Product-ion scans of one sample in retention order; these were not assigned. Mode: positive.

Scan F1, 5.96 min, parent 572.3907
202.1279, 4;
248.1311, 9;
249.1381, 1;
264.2666, 1;
266.1433, 5;
288.1228, 3;
292.3024, 2;
317.1732, 1;
348.1408, 2;
400.2498, 8;
401.2516, 2;
460.2675, 11;
461.2701, 4;
512.3702, 10;
513.3725, 2;
569.3212, 6;
570.3235, 3;
572.3926, 100

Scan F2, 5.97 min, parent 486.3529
250.2550, 3;
262.1054, 2;
278.2877, 2;
374.2315, 25;
375.2365, 6;
483.3648, 16;
484.3673, 9;
486.3568, 100

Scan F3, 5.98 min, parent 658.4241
266.2819, 10;
598.4068, 14;
599.4175, 12;
656.9040, 10;
658.4214, 100

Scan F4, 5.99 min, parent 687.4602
280.2661, 3;
549.4869, 100;
550.4899, 14;
551.4941, 4;
687.4674, 22

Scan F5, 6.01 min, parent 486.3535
262.1046, 3;
374.2318, 32;
375.2350, 7;
483.3636, 29;
484.3683, 12;
486.3548, 100

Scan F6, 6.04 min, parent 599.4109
553.4041, 3;
597.3160, 8;
597.5509, 4;
599.4116, 100

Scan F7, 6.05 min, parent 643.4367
640.8519, 4;
641.3624, 7;
643.4388, 100

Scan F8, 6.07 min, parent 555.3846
264.2720, 5;
276.2716, 13;
278.2891, 14;
290.2838, 5;
291.2836, 3;
292.2695, 9;
294.2804, 12;
553.3024, 6;
553.5435, 7;
555.3852, 100

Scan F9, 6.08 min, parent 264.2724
264.2734, 100

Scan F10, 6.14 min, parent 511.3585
250.2544, 26;
276.2725, 26;
509.2622, 17;
511.3590, 100

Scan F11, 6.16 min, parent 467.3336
465.2309, 66;
467.3362, 100

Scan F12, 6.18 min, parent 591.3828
479.2579, 12;
481.2820, 4;
588.4048, 9;
589.4232, 7;
589.5506, 8;
589.8546, 4;
591.3851, 100

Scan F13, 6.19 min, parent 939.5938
219.1812, 1;
416.1765, 1;
471.2336, 1;
527.3079, 1;
528.3090, 1;
631.3955, 1;
661.4059, 2;
662.4174, 1;
936.0749, 1;
936.6022, 1;
937.5991, 1;
939.5973, 100

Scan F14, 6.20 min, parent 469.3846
467.3312, 16;
469.3855, 100

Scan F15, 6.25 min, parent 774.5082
242.1604, 5;
260.1672, 6;
288.1633, 8;
306.1711, 5;
316.1568, 8;
334.1667, 7;
352.1800, 6;
381.3280, 4;
430.2155, 4;
459.2700, 3;
542.3437, 7;
602.3618, 11;
654.4615, 11;
712.4814, 5;
714.4919, 15;
715.4992, 7;
772.4943, 22;
774.5117, 100

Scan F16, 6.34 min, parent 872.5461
280.1684, 7;
292.3056, 5;
326.1795, 8;
344.1838, 9;
345.1806, 6;
354.1722, 10;
372.1818, 10;
390.1932, 10;
640.3905, 5;
700.3952, 5;
701.4020, 7;
752.5073, 7;
812.5383, 11;
813.5479, 13;
869.5576, 10;
870.0486, 9;
870.5739, 6;
872.5526, 100

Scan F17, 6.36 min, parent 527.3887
264.2728, 16;
266.2976, 4;
525.2894, 81;
527.3907, 100

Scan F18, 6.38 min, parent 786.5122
254.1566, 4;
272.1657, 4;
282.1546, 4;
283.1524, 2;
300.1636, 6;
318.1706, 5;
328.1519, 2;
346.1681, 13;
347.1695, 3;
554.3489, 6;
614.3658, 5;
615.3707, 3;
666.4699, 5;
674.3879, 2;
726.4947, 9;
727.5052, 5;
728.5090, 3;
786.5123, 100

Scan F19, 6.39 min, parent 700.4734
246.1536, 2;
256.1394, 5;
274.1473, 5;
292.1563, 3;
302.1391, 2;
320.1522, 11;
321.1536, 3;
416.2043, 6;
417.2082, 2;
476.2238, 2;
528.3303, 12;
529.3311, 4;
588.3485, 5;
589.3593, 2;
640.4548, 14;
641.4594, 4;
642.4580, 2;
700.4765, 100

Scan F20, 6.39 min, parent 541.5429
250.2617, 3;
264.2742, 4;
276.2719, 100;
277.2744, 17;
278.2864, 68;
279.2923, 11;
280.2853, 3;
304.3041, 4;
539.5327, 4;
541.5395, 6

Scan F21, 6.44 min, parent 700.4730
246.1549, 2;
256.1368, 3;
274.1471, 4;
292.1631, 3;
302.1416, 3;
320.1528, 4;
321.1541, 2;
416.2067, 5;
445.2529, 2;
476.2327, 2;
528.3282, 14;
529.3302, 4;
563.4936, 2;
588.3517, 8;
589.3666, 2;
640.4528, 9;
641.4595, 5;
700.4769, 100

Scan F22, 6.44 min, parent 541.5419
250.2542, 3;
276.2719, 100;
277.2743, 25;
278.2871, 71;
279.2911, 12;
304.3009, 6;
539.3311, 4;
539.5246, 4;
541.5458, 7

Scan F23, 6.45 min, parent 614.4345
348.2867, 1;
390.1906, 8;
391.1888, 1;
446.2514, 1;
502.3145, 16;
503.3189, 5;
573.3123, 2;
614.4393, 100

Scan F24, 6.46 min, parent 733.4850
449.2062, 6;
509.2381, 6;
561.3418, 13;
562.3480, 4;
621.3650, 5;
673.4690, 13;
730.5096, 6;
731.4963, 44;
733.4857, 100

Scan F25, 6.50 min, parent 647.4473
423.1996, 6;
535.3245, 15;
536.3287, 4;
643.4490, 2;
644.4500, 6;
645.4518, 4;
647.4505, 100

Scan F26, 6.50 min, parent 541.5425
250.2542, 5;
264.2741, 3;
276.2719, 100;
277.2741, 21;
278.2874, 96;
279.2899, 20;
304.3051, 5;
539.5301, 4;
541.5435, 7

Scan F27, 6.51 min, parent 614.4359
390.1880, 10;
502.3142, 13;
574.3184, 8;
611.3129, 8;
614.4346, 100

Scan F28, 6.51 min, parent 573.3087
264.2697, 10;
276.2621, 5;
292.3032, 14;
569.3264, 6;
570.3219, 15;
571.4174, 100;
573.3145, 24

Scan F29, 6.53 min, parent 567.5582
276.2728, 81;
277.2757, 18;
278.2832, 4;
304.3037, 100;
305.3068, 17;
306.3044, 4

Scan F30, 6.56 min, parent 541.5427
276.2724, 100;
277.2758, 16;
278.2874, 84;
279.2915, 15;
304.3015, 4;
541.5426, 5

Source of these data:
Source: Pseudomonas fluorescens
Acquired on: micrOTOF-Q II
Method: micrOTOF-Q II
Material: bacterial culture extract
Dataset: 370 UK Pseudomonas
Tags: Pseudomonas, specialized metabolites, natural products
